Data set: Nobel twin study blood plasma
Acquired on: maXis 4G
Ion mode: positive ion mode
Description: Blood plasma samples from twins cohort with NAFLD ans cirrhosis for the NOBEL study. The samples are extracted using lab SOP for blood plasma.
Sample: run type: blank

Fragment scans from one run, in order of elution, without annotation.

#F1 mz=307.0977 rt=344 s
121.0278 100
122.0305 22
146.9187 17
152.9979 21
157.0659 20
205.8602 16
213.0558 78
214.0826 16
243.1304 18
263.9821 18

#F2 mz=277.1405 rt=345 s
111.0778 9
111.1183 12
154.9407 17
165.0924 11
184.9905 10
201.1267 9
211.0654 9
217.0364 14
247.0588 15
277.1382 100

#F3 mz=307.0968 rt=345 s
121.0270 61
139.1087 6
157.0626 6
213.0529 27
214.0573 13
222.1040 6
249.1508 8
249.1772 10
305.1714 11
307.0986 100

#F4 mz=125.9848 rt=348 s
81.0680 12
84.9604 100
93.0147 10
99.0259 13
102.9687 9
106.9430 8
112.0227 15
116.0282 8
120.9809 9
122.9245 6

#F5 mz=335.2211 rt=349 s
165.0922 21
173.0853 20
181.0802 25
204.9297 20
231.0257 23
263.1566 26
280.8096 23
317.2064 21
333.2058 34
335.2173 100

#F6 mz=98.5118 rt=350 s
77.9972 20
86.0102 7
87.0048 94
88.0231 5
96.0101 100
96.1206 6
97.0109 6

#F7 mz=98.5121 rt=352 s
87.0037 83
88.0225 9
96.0094 100
96.0303 11
97.0093 14

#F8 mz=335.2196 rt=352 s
75.0334 14
165.0858 11
166.0873 10
225.0739 12
234.9372 11
239.0259 10
268.1855 12
281.0351 16
333.2020 14
335.2189 100

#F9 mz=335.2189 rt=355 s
161.0964 21
213.0998 18
222.2275 26
227.0724 33
229.0465 17
246.9793 20
289.0001 20
317.1164 21
333.2115 18
335.2164 100

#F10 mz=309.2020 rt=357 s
171.0302 12
177.1299 12
185.1953 14
189.0923 23
199.1472 13
231.0595 13
247.0501 14
258.1268 14
271.1262 12
309.2020 100

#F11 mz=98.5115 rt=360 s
78.0008 10
87.0045 100
88.0067 14
89.0263 9
90.9464 7
96.0091 100

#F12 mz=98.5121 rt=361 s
77.9978 28
87.0032 100
88.0049 15
88.0228 34
93.9954 11
94.0275 17
94.8777 11
94.9878 11
96.0090 91
97.0071 30
